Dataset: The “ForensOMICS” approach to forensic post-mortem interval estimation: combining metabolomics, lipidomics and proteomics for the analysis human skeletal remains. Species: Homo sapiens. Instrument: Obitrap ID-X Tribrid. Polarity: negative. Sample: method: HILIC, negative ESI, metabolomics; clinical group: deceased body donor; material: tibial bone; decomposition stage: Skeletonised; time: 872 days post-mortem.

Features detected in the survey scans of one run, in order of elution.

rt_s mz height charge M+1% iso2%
206 415.232 4.3e4 - - -
206 627.518 1.4e5 1 40 -
206 692.539 1.0e5 - - -
206 520.908 1.0e5 - - -
206 662.501 8.3e4 - - -
206 725.533 5.6e4 - - -
206 560.473 4.9e4 - - -
207 635.448 2.0e5 - - -
207 390.890 9.1e4 - - -
207 735.407 8.2e4 - - -
207 458.877 8.2e4 - - -
207 639.500 7.5e4 - - -
207 683.419 6.7e4 - - -
207 600.373 6.4e4 - - -
207 646.508 5.9e4 - - -
207 426.357 5.6e4 - - -
207 526.865 5.4e4 - - -
207 561.451 5.3e4 - - -
207 602.482 4.4e4 - - -
207 372.310 2.9e5 1 33 -
207 494.329 1.9e5 1 31 -
207 755.638 1.5e5 1 74 -
207 612.485 1.0e5 - - -
207 879.685 9.0e4 - - -
207 628.441 8.8e4 - - -
207 370.242 8.3e4 - - -
207 428.177 7.3e4 - - -
207 618.310 7.2e4 - - -
207 593.666 7.2e4 - - -
207 881.722 6.3e4 - - -
207 688.549 6.0e4 - - -
207 427.352 5.3e4 - - -
207 463.325 5.3e4 - - -
207 643.197 4.9e4 - - -
207 686.427 4.7e4 - - -
207 773.485 4.5e4 - - -
207 661.399 4.3e4 - - -
207 598.510 4.1e4 - - -
207 407.209 4.0e4 - - -
207 575.210 3.8e4 - - -
208 362.281 1.9e5 - - -
208 609.426 9.9e4 - - -
208 623.465 7.0e4 - - -
208 731.436 5.4e4 - - -
208 601.422 4.0e4 - - -
209 686.509 2.8e5 1 36 34
209 515.349 1.7e5 1 35 34
209 654.456 1.4e5 - - -
209 627.437 1.2e5 - - -
209 559.412 1.0e5 - - -
209 542.368 9.2e4 - - -
209 645.446 6.8e4 - - -
209 939.370 5.7e4 - - -
209 583.411 4.6e4 - - -
209 973.691 4.6e4 - - -
209 561.410 4.3e4 - - -
209 684.421 3.9e4 - - -
209 713.529 2.9e5 1 35 16
209 585.431 2.6e5 1 61 30
209 499.354 2.3e5 1 29 37
209 481.329 2.2e5 1 35 41
209 589.412 1.6e5 - - -
209 576.497 1.6e5 - - -
209 463.377 1.5e5 - - -
209 617.437 1.2e5 1 37 -
209 623.511 1.1e5 - - -
209 734.496 8.7e4 - - -
209 467.384 8.3e4 - - -
209 641.438 7.2e4 - - -
209 610.430 7.0e4 - - -
209 590.405 6.5e4 - - -
209 411.268 6.3e4 - - -
209 672.465 5.1e4 - - -
209 637.451 4.1e4 - - -
209 534.282 4.0e4 - - -
209 583.213 3.9e4 - - -
210 612.445 2.0e5 - - -
210 439.282 9.6e4 - - -
210 684.502 7.9e4 - - -
210 673.402 7.7e4 - - -
210 606.438 6.5e4 - - -
210 682.487 6.2e4 - - -
210 438.287 5.6e4 - - -
210 1184.935 4.3e4 - - -
210 625.422 3.9e4 - - -
210 651.435 2.3e5 1 57 -
210 408.265 1.1e5 - - -
211 733.491 1.3e5 - - -
211 653.473 1.2e5 - - -
211 594.524 8.4e4 - - -
211 626.453 8.1e4 - - -
211 688.390 7.0e4 - - -
211 705.459 6.6e4 - - -
211 410.263 5.1e4 - - -
211 693.401 2.8e5 - - -
211 418.294 1.8e5 1 31 -
211 435.284 1.1e5 1 32 -
211 561.302 5.7e4 - - -
211 624.355 5.7e4 - - -
211 403.262 5.3e4 - - -
211 511.385 5.2e4 - - -
211 495.403 4.7e4 - - -
211 806.550 4.4e4 - - -
211 804.397 4.1e4 - - -
212 527.369 7.3e4 - - -
213 721.421 4.5e4 - - -
213 453.368 2.5e5 1 28 -
213 719.422 1.0e5 - - -
213 653.434 9.3e4 - - -
213 633.341 7.0e4 - - -
213 751.464 7.0e4 - - -
213 451.377 6.4e4 - - -
213 781.420 5.5e4 - - -
213 443.339 5.2e4 - - -
213 736.410 4.9e4 - - -
214 694.404 1.3e5 - - -
214 545.419 1.3e5 1 46 -
214 1163.951 5.7e4 - - -
214 764.574 4.6e4 - - -
214 1183.926 4.1e4 - - -
214 975.710 1.5e5 1 95 50
214 689.495 5.9e4 - - -
214 586.325 5.1e4 - - -
214 700.475 4.8e4 - - -
215 713.427 2.2e5 - - -
215 597.587 2.0e5 - - -
215 648.368 1.1e5 - - -
215 593.306 1.0e5 - - -
215 598.600 8.2e4 - - -
215 444.222 7.6e4 1 39 -
215 805.548 7.1e4 - - -
215 466.243 6.8e4 - - -
215 691.568 3.9e4 - - -
215 449.361 3.8e4 - - -
215 593.662 8.9e4 1 46 -
215 792.424 5.5e4 - - -
215 529.383 3.8e4 - - -
216 599.465 2.2e5 1 40 -
216 594.423 1.5e5 - - -
216 723.434 1.4e5 1 42 -
216 927.395 5.5e4 - - -
216 730.328 5.5e4 - - -
216 1193.945 5.4e4 - - -
216 677.436 4.2e4 - - -
216 559.412 4.0e4 - - -
216 593.432 2.7e5 1 40 -
216 798.441 1.8e5 1 25 -
216 1172.967 1.6e5 - - -
216 640.476 1.2e5 - - -
216 692.449 1.1e5 - - -
216 493.399 1.0e5 - - -
216 613.455 9.9e4 1 37 -
216 522.423 9.7e4 - - -
216 639.464 9.4e4 - - -
216 470.359 8.1e4 - - -
216 695.407 6.1e4 - - -
216 495.220 5.2e4 - - -
216 618.441 5.2e4 - - -
216 690.566 4.7e4 - - -
216 669.505 4.7e4 - - -
216 775.441 4.6e4 - - -
217 586.459 1.4e5 1 34 40
217 614.481 7.1e4 - - -
217 649.371 6.3e4 - - -
217 959.714 6.1e4 1 75 -
217 591.422 4.9e4 - - -
218 660.444 3.9e4 - - -
218 638.461 1.4e5 - - -
218 611.442 1.1e5 - - -
218 713.457 6.6e4 - - -
218 910.757 4.4e4 - - -
219 1171.963 1.8e5 - - -
219 613.479 1.4e5 - - -
219 508.472 1.4e5 1 41 -
219 1170.953 1.2e5 - - -
219 913.580 9.0e4 1 51 -
219 676.391 6.8e4 - - -
219 1173.971 6.0e4 - - -
219 762.531 6.0e4 - - -
219 1194.950 5.8e4 - - -
219 933.735 5.0e4 - - -
219 634.343 4.3e4 - - -
219 645.469 2.5e5 1 41 10
219 710.464 5.5e4 - - -
219 417.285 4.5e4 - - -
219 1001.399 4.4e4 - - -
219 922.704 3.9e4 - - -
220 760.516 5.9e4 1 60 -
220 509.430 4.7e4 - - -
220 908.740 4.2e4 - - -
221 951.572 2.1e5 - - -
221 425.362 1.1e5 - - -
221 576.495 1.0e5 - - -
221 649.522 6.5e4 - - -
221 909.754 6.5e4 - - -
221 483.368 5.6e4 - - -
221 1195.948 5.3e4 - - -
221 369.084 5.2e4 - - -
221 638.498 2.9e5 - - -
221 1169.948 1.4e5 - - -
221 1143.934 9.6e4 1 100 51
221 621.471 7.8e4 1 45 -
221 1180.928 4.1e4 - - -
221 367.085 4.0e4 - - -
221 649.440 4.0e4 - - -
222 655.488 2.2e5 - - -
222 978.591 1.5e5 1 85 -
222 953.572 1.2e5 1 52 -
222 593.549 1.2e5 - - -
222 752.474 7.3e4 - - -
222 593.641 6.9e4 - - -
222 593.289 6.1e4 - - -
222 622.422 5.0e4 - - -
222 684.421 4.5e4 - - -
222 952.575 1.2e5 - - -
222 593.652 8.5e4 - - -
222 746.440 6.9e4 - - -
222 685.424 5.5e4 - - -
223 708.472 1.7e5 1 27 -
223 648.519 1.6e5 - - -
223 1190.971 1.4e5 - - -
223 892.613 9.8e4 1 74 31
223 915.594 9.8e4 1 49 -
223 475.377 6.1e4 - - -
223 494.403 4.2e4 - - -
223 571.435 2.6e5 1 47 -
223 594.536 1.1e5 - - -
223 565.482 8.8e4 - - -
223 741.601 8.8e4 - - -
223 356.305 6.0e4 - - -
223 481.399 4.5e4 - - -
223 885.678 4.2e4 - - -
224 720.426 4.0e4 - - -
224 597.584 1.5e5 - - -
224 714.430 9.6e4 - - -
225 553.481 1.9e5 1 40 -
225 787.408 6.5e4 - - -
225 570.464 4.4e4 - - -
225 781.419 4.1e4 - - -
226 480.368 1.9e5 1 25 -
226 577.446 1.0e5 1 41 -
226 497.358 6.4e4 - - -
226 742.604 5.6e4 - - -
226 594.345 5.0e4 - - -
227 559.471 2.1e5 1 42 -
227 624.518 7.3e4 1 57 -
227 397.294 4.4e4 - - -
227 397.203 6.9e4 - - -
228 613.443 4.8e4 - - -
228 467.384 4.4e4 - - -
229 643.453 2.6e5 - - -
229 380.294 1.8e5 1 34 -
229 613.477 1.0e5 - - -
229 779.427 4.9e4 - - -
229 711.440 9.8e4 1 44 -
230 527.288 4.0e4 - - -
231 451.341 1.4e5 1 34 -
231 644.457 1.0e5 - - -
231 810.516 6.4e4 - - -
231 735.447 4.6e4 - - -
232 718.521 6.1e4 1 40 -
232 686.510 8.8e4 1 53 42
232 537.450 7.7e4 1 50 -
233 675.388 1.1e5 - - -
233 713.529 7.2e4 - - -
233 678.565 3.9e4 1 64 -
233 625.481 8.4e4 1 48 -
233 763.573 6.7e4 - - -
234 861.678 4.2e4 - - -
235 566.246 1.3e5 - - -
235 507.415 7.0e4 1 31 -
235 603.496 6.2e4 - - -
235 973.691 4.2e4 1 55 -
235 368.081 2.6e5 - - -
235 645.507 1.4e5 - - -
235 452.268 1.4e5 1 26 57
235 628.469 1.2e5 - - -
235 568.243 8.5e4 1 34 -
235 398.304 7.5e4 1 35 -
236 469.259 2.7e5 1 35 72
236 442.240 1.4e5 1 26 79
236 463.377 6.5e4 - - -
236 597.450 5.1e4 - - -
236 640.499 4.9e4 - - -
236 484.378 6.0e4 - - -
236 567.248 4.7e4 - - -
236 446.234 4.3e4 - - -
237 874.602 4.9e4 1 62 -
237 847.414 4.0e4 - - -
238 752.474 8.1e4 1 44 -
238 646.510 6.4e4 - - -
238 451.377 5.9e4 - - -
239 525.450 2.6e5 1 36 9
239 607.492 1.7e5 - - -
239 639.497 1.7e5 - - -
239 612.474 9.1e4 - - -
239 736.480 4.1e4 - - -
239 663.479 2.2e5 - - -
240 521.419 1.2e5 - - -
240 731.467 7.5e4 1 47 -
240 689.494 7.1e4 1 47 -
240 799.453 5.1e4 1 46 -
240 888.698 5.0e4 - - -
240 631.468 8.1e4 1 45 -
241 664.482 8.0e4 - - -
242 522.422 4.8e4 - - -
242 603.388 4.0e4 1 43 -
242 641.438 5.4e4 - - -
242 425.304 4.0e4 1 40 -
243 517.298 4.2e4 - - -
244 423.310 1.4e5 1 22 -
244 459.325 5.2e4 - - -
245 540.352 4.3e4 - - -
246 447.346 5.3e4 - - -
247 563.466 1.2e5 1 46 -
247 523.362 8.4e4 1 40 -
247 412.121 5.5e4 - - -
247 382.310 5.2e4 1 34 -
247 911.768 5.0e4 - - -
247 439.377 4.5e4 1 29 -
248 647.484 1.9e5 - - -
248 593.440 7.3e4 - - -
248 481.399 4.7e4 1 41 -
248 715.472 1.0e5 1 39 -
248 612.474 8.5e4 - - -
248 642.491 5.5e4 - - -
249 615.473 7.7e4 1 41 -
249 783.458 4.6e4 1 45 -
249 582.507 5.1e4 - - -
250 559.344 1.1e5 - - -
250 648.488 8.9e4 1 28 -
251 589.444 6.1e4 - - -
251 633.507 5.6e4 - - -
251 753.477 4.8e4 - - -
251 477.357 4.4e4 - - -
251 697.534 4.1e4 - - -
252 629.472 4.4e4 - - -
252 505.331 4.3e4 - - -
253 655.488 2.1e5 1 37 8
253 752.474 8.5e4 - - -
253 548.503 7.7e4 1 42 -
253 703.423 4.0e4 1 61 -
253 368.294 4.0e4 - - -
253 601.481 2.5e5 - - -
253 548.394 8.2e4 1 34 -
253 655.549 4.9e4 1 40 -
253 439.352 4.6e4 - - -
253 570.338 3.9e4 - - -
254 627.496 8.6e4 - - -
254 643.568 7.4e4 1 46 -
254 569.476 5.0e4 - - -
254 411.219 2.2e5 1 30 -
254 787.399 3.9e4 - - -
255 640.477 2.3e5 1 46 -
255 613.458 2.0e5 - - -
255 495.367 6.8e4 1 39 -
255 437.234 5.4e4 - - -
255 609.426 4.3e4 - - -
255 820.184 4.1e4 - - -
256 614.461 1.6e5 1 50 -
256 369.157 1.3e5 - - -
256 602.485 1.0e5 - - -
256 636.445 5.8e4 - - -
256 662.499 5.3e4 - - -
257 619.454 2.3e5 1 45 -
257 553.473 2.3e5 1 15 -
257 687.440 8.0e4 - - -
257 641.437 6.7e4 - - -
257 662.460 5.7e4 - - -
257 669.584 4.6e4 - - -
257 692.545 4.5e4 - - -
257 737.464 8.0e4 - - -
257 577.535 5.2e4 - - -
257 845.636 4.6e4 - - -
258 495.415 2.9e5 1 34 -
258 465.393 7.2e4 1 24 -
258 605.512 4.8e4 - - -
258 561.450 4.4e4 1 42 -
259 652.541 4.6e4 - - -
261 718.521 4.7e4 - - -
261 637.476 6.9e4 - - -
261 480.346 5.0e4 1 32 -
261 610.458 4.0e4 - - -
262 738.466 3.9e4 - - -
264 871.652 5.4e4 1 47 -
265 662.406 3.9e4 1 47 -
266 512.405 6.9e4 1 33 -
266 640.513 6.4e4 - - -
266 536.393 5.3e4 1 29 -
266 507.367 1.9e5 1 34 -
266 609.391 6.4e4 1 58 -
266 630.484 5.2e4 - - -
266 1023.840 3.9e4 - - -
267 477.393 1.1e5 1 30 -
267 459.325 5.4e4 1 34 -
267 485.386 5.0e4 1 32 -
267 633.507 4.6e4 1 57 -
269 390.890 6.0e4 - - -
269 377.294 5.0e4 - - -
269 526.866 4.8e4 - - -
